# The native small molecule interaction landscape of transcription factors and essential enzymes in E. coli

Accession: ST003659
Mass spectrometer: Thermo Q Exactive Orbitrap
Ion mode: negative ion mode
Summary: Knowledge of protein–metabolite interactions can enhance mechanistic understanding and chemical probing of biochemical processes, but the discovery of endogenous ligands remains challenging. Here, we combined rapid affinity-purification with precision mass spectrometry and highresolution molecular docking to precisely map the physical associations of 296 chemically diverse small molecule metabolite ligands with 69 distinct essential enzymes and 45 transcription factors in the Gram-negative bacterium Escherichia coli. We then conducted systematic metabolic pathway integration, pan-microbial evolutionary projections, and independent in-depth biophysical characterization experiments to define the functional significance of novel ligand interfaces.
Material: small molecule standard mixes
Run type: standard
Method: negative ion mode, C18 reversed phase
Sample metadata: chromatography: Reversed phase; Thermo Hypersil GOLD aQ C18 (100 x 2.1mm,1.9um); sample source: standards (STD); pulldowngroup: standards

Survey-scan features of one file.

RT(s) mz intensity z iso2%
507 396.932 1.1e5 - -
507 437.436 9.5e4 - -
507 253.144 4.1e4 - -
508 167.070 4.3e4 - -
508 608.832 4.1e4 - -
508 531.280 3.2e4 - -
509 464.919 1.1e5 - -
509 452.455 8.0e4 - -
509 250.063 5.0e4 - -
509 305.160 4.3e4 - -
510 346.911 1.2e5 - -
510 328.945 9.7e4 - -
510 522.878 6.1e4 - -
510 291.144 5.3e4 - -
510 393.213 4.5e4 - -
510 461.275 4.3e4 - -
510 353.197 4.1e4 - -
510 508.481 4.1e4 - -
510 153.091 4.0e4 - -
510 282.936 3.8e4 - -
511 363.166 4.5e4 - -
511 403.271 4.5e4 - -
511 399.275 4.4e4 - -
513 280.920 7.0e4 - -
513 534.902 3.8e4 - -
513 367.175 3.2e4 - -
514 686.849 5.9e4 - -
514 561.290 5.0e4 - -
514 417.177 4.7e4 - -
514 719.655 4.5e4 - -
514 453.926 4.3e4 - -
514 467.303 4.3e4 - -
514 535.545 4.3e4 - -
514 432.231 4.3e4 - -
514 529.300 4.0e4 - -
515 591.462 1.1e5 - -
515 552.869 6.9e4 - -
515 383.207 4.5e4 - -
515 383.170 4.4e4 - -
515 343.248 3.8e4 - -
516 481.228 4.5e4 - -
516 231.123 4.0e4 - -
516 570.836 3.9e4 - -
517 539.269 4.5e4 - -
517 449.203 4.4e4 - -
517 228.204 4.2e4 - -
518 568.839 7.3e4 - -
518 600.895 5.5e4 - -
518 502.849 4.1e4 - -
519 605.478 6.8e4 - -
519 577.321 4.7e4 - -
519 243.066 4.7e4 - -
519 301.202 4.6e4 - -
519 369.155 4.2e4 - -
519 374.190 4.1e4 - -
519 509.260 4.1e4 - -
521 549.560 5.3e4 - -
521 521.296 5.1e4 - -
521 431.264 4.3e4 - -
522 618.861 1.0e5 - -
522 210.936 7.8e4 - -
522 345.191 5.3e4 - -
522 407.062 5.1e4 - -
522 717.712 5.0e4 - -
522 385.259 4.8e4 - -
522 487.229 4.6e4 - -
522 253.108 4.5e4 - -
522 303.181 4.2e4 - -
522 329.233 4.2e4 - -
522 380.933 4.1e4 - -
522 363.202 3.9e4 - -
522 398.928 3.7e4 - -
523 605.587 6.8e4 - -
523 579.301 5.1e4 - -
523 383.171 4.1e4 - -
523 531.280 4.0e4 - -
523 509.296 3.8e4 - -
523 365.138 3.5e4 - -
524 571.497 8.9e4 - -
524 620.857 5.1e4 - -
524 460.330 4.1e4 - -
524 309.173 3.8e4 - -
525 500.852 6.4e4 - -
525 214.152 5.0e4 - -
525 257.212 4.9e4 - -
526 494.909 5.7e4 - -
526 401.254 4.4e4 - -
526 411.202 3.9e4 - -
526 557.298 3.9e4 - -
526 185.045 3.9e4 - -
527 403.270 4.9e4 - -
527 153.091 4.1e4 - -
527 395.316 4.1e4 - -
528 314.983 5.0e4 - -
528 318.163 4.4e4 - -
528 297.207 4.2e4 - -
528 195.138 3.6e4 - -
530 329.288 3.8e4 - -
531 427.197 4.6e4 - -
531 339.144 4.3e4 - -
532 214.058 4.1e4 - -
532 457.207 3.8e4 - -
532 225.149 3.7e4 - -
533 299.222 4.8e4 - -
533 782.830 4.6e4 - -
533 393.213 4.4e4 - -
533 197.042 4.3e4 - -
533 505.301 3.7e4 - -
534 652.882 4.6e4 - -
534 313.202 4.0e4 - -
534 325.128 3.9e4 - -
534 449.275 3.7e4 - -
534 229.180 3.7e4 - -
534 311.112 3.5e4 - -
535 521.913 5.0e4 - -
535 377.051 4.8e4 - -
535 792.859 4.4e4 - -
535 319.176 4.1e4 - -
536 831.575 1.1e5 - -
536 545.296 4.7e4 - -
536 554.886 4.1e4 - -
536 397.186 4.0e4 - -
536 501.306 4.0e4 - -
537 467.410 4.6e4 - -
537 267.123 4.3e4 - -
537 383.243 4.1e4 - -
537 363.202 4.0e4 - -
537 395.316 3.9e4 - -
537 305.160 3.9e4 - -
537 547.275 3.4e4 - -
538 375.238 4.6e4 - -
538 329.233 4.1e4 - -
538 167.070 4.0e4 - -
539 352.255 4.8e4 - -
539 231.123 4.3e4 - -
539 245.139 4.3e4 - -
539 227.053 3.3e4 - -
540 444.890 5.7e4 - -
540 487.291 4.8e4 - -
540 308.081 4.2e4 - -
540 230.899 4.1e4 - -
540 553.285 3.9e4 - -
541 364.877 6.1e4 - -
541 353.197 4.1e4 - -
541 529.301 3.7e4 - -
541 227.071 3.7e4 - -
542 451.254 5.0e4 - -
542 383.316 4.3e4 - -
542 242.220 3.7e4 - -
543 512.877 7.3e4 - -
543 517.301 5.0e4 - -
544 303.145 5.3e4 - -
544 636.827 4.9e4 - -
544 432.864 4.5e4 - -
544 369.264 4.4e4 - -
544 301.202 4.3e4 - -
545 589.901 4.7e4 - -
545 807.583 4.5e4 - -
545 630.884 4.0e4 - -
545 348.908 3.9e4 - -
545 441.212 3.7e4 - -
546 549.291 4.2e4 - -
546 495.243 4.0e4 - -
546 485.275 3.9e4 - -
546 334.158 3.6e4 - -
546 455.264 3.4e4 - -
548 479.483 5.1e4 - -
548 383.243 3.9e4 - -
549 562.898 5.5e4 - -
549 167.070 4.1e4 - -
550 634.622 8.4e4 - -
550 197.042 4.4e4 - -
550 303.181 4.0e4 - -
550 521.296 4.0e4 - -
550 485.238 4.0e4 - -
551 353.160 4.0e4 - -
553 521.913 4.0e4 - -
553 399.275 3.6e4 - -
554 448.227 3.5e4 - -
555 352.255 3.9e4 - -
555 519.244 3.6e4 - -
556 287.071 3.9e4 - -
557 652.883 5.5e4 - -
557 269.103 5.0e4 - -
557 313.202 4.2e4 - -
557 318.163 4.1e4 - -
557 369.264 4.0e4 - -
557 348.984 3.6e4 - -
558 385.938 3.9e4 - -
558 579.301 3.7e4 - -
558 411.202 3.6e4 - -
559 537.291 5.0e4 - -
559 245.139 4.4e4 - -
559 457.207 3.7e4 - -
559 157.049 3.6e4 - -
559 455.264 3.6e4 - -
560 565.322 5.3e4 - -
560 457.244 4.5e4 - -
560 701.540 4.1e4 - -
560 225.149 4.0e4 - -
